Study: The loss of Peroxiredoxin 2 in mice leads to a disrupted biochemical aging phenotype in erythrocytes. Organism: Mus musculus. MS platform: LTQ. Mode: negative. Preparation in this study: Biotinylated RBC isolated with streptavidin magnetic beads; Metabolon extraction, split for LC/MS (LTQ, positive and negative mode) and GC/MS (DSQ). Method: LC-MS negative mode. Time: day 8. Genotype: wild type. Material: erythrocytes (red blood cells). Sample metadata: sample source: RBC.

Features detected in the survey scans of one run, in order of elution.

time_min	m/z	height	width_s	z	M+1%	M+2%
0.71	793.1	1.2e4	3	-	-	-
0.71	397.7	1.2e4	6	-	-	-
0.71	660.5	1.1e4	4	-	-	-
0.71	829.5	1.1e4	4	-	-	-
0.71	725.8	1.0e4	3	-	-	-
0.71	902.3	1.0e4	4	-	-	-
0.71	846.1	9.7e3	2	-	-	-
0.71	936.5	9.6e3	2	-	-	-
0.71	802.3	9.1e3	3	-	-	-
0.71	382.2	8.4e3	4	-	-	-
0.71	661.4	1.3e4	5	-	-	-
0.71	561.9	1.3e4	3	-	-	-
0.71	653.8	1.2e4	6	-	-	-
0.71	226.0	1.1e4	3	-	-	-
0.71	910.9	1.1e4	3	-	-	-
0.71	800.5	1.1e4	3	-	-	-
0.71	824.4	1.1e4	3	-	-	-
0.71	785.9	1.0e4	3	-	-	-
0.71	345.8	9.9e3	4	-	-	-
0.71	825.4	9.6e3	4	-	-	-
0.71	356.0	9.5e3	3	-	-	-
0.71	351.8	9.0e3	5	-	-	-
0.71	783.5	8.1e3	5	-	-	-
0.71	896.4	7.8e3	3	-	-	-
0.71	416.1	7.3e3	5	-	-	-
0.71	861.6	7.2e3	3	-	-	-
0.72	765.8	1.2e4	3	-	-	-
0.72	855.1	1.1e4	4	-	-	-
0.72	865.8	1.1e4	3	-	-	-
0.72	712.6	1.1e4	3	-	-	-
0.72	835.6	1.0e4	3	-	-	-
0.72	134.4	8.7e3	4	-	-	-
0.72	499.7	8.2e3	4	-	-	-
0.72	482.0	8.2e3	3	-	-	-
0.72	531.2	7.9e3	3	-	-	-
0.72	117.2	6.6e3	54	-	-	-
0.73	312.2	1.3e4	2	-	-	-
0.73	632.3	1.2e4	4	-	-	-
0.73	591.8	1.1e4	5	-	-	-
0.73	407.1	1.0e4	6	-	-	-
0.73	431.8	1.0e4	5	-	-	-
0.73	828.7	9.7e3	3	-	-	-
0.73	247.9	9.7e3	1	-	-	-
0.73	174.2	9.4e3	3	-	-	-
0.73	178.2	8.9e3	3	-	-	-
0.73	782.8	8.2e3	3	-	-	-
0.73	721.2	8.1e3	3	-	-	-
0.73	798.7	7.7e3	3	-	-	-
0.73	128.2	6.1e3	3	-	-	-
0.73	436.0	5.5e3	2	-	-	-
0.73	348.8	4.8e3	1	-	-	-
0.75	321.1	7.8e3	2	1	27	-
0.75	141.1	3.9e3	46	-	-	-
0.76	149.1	1.2e4	20	-	-	-
0.76	249.1	5.1e3	3	-	-	-
0.76	102.2	4.1e3	6	-	-	-
0.76	241.2	3.4e3	2	-	-	-
0.76	156.2	2.3e3	9	-	-	-
0.76	632.8	2.0e3	2	-	-	-
0.76	542.1	1.8e3	3	-	-	-
0.76	400.1	1.7e3	3	-	-	-
0.76	239.1	1.7e3	2	-	-	-
0.76	604.1	1.6e3	2	-	-	-
0.76	528.9	1.4e3	3	-	-	-
0.76	155.1	5.9e3	6	-	-	-
0.76	377.1	5.7e3	2	1	30	-
0.76	290.1	4.9e3	2	-	-	-
0.76	357.1	3.7e3	3	-	-	-
0.76	176.1	3.3e3	7	-	-	-
0.76	238.1	2.6e3	2	-	-	-
0.76	476.1	1.8e3	3	-	-	-
0.76	568.0	1.5e3	1	-	-	-
0.77	338.0	7.9e3	3	-	-	-
0.77	214.1	4.5e3	4	-	-	-
0.77	164.1	3.8e3	23	-	-	-
0.77	401.1	3.4e3	4	1	31	-
0.77	304.0	2.6e3	2	-	-	-
0.77	530.8	2.1e3	2	1	50	-
0.77	403.9	1.8e3	3	-	-	-
0.77	499.9	1.3e3	2	-	-	-
0.78	353.2	3.2e3	3	-	-	-
0.78	339.0	3.1e3	2	-	-	-
0.78	634.9	2.8e3	2	-	-	-
0.78	170.1	2.6e3	12	-	-	-
0.78	403.3	2.2e3	3	-	-	-
0.78	409.2	2.1e3	2	-	-	-
0.78	203.1	2.0e3	9	-	-	-
0.78	202.4	1.8e3	3	-	-	-
0.78	558.1	1.2e3	2	-	-	-
0.78	332.4	1.0e3	4	-	-	-
0.78	524.1	9.9e2	2	-	-	-
0.79	114.2	8.7e3	3	-	-	-
0.79	335.9	4.3e3	4	-	-	-
0.79	417.7	2.6e3	3	-	-	-
0.79	142.2	2.4e3	10	-	-	-
0.79	337.1	2.1e3	3	-	-	-
0.79	192.1	1.7e3	11	-	-	-
0.79	676.2	1.2e3	3	-	-	-
0.79	362.3	9.9e2	2	-	-	-
0.79	652.8	2.6e3	2	-	-	-
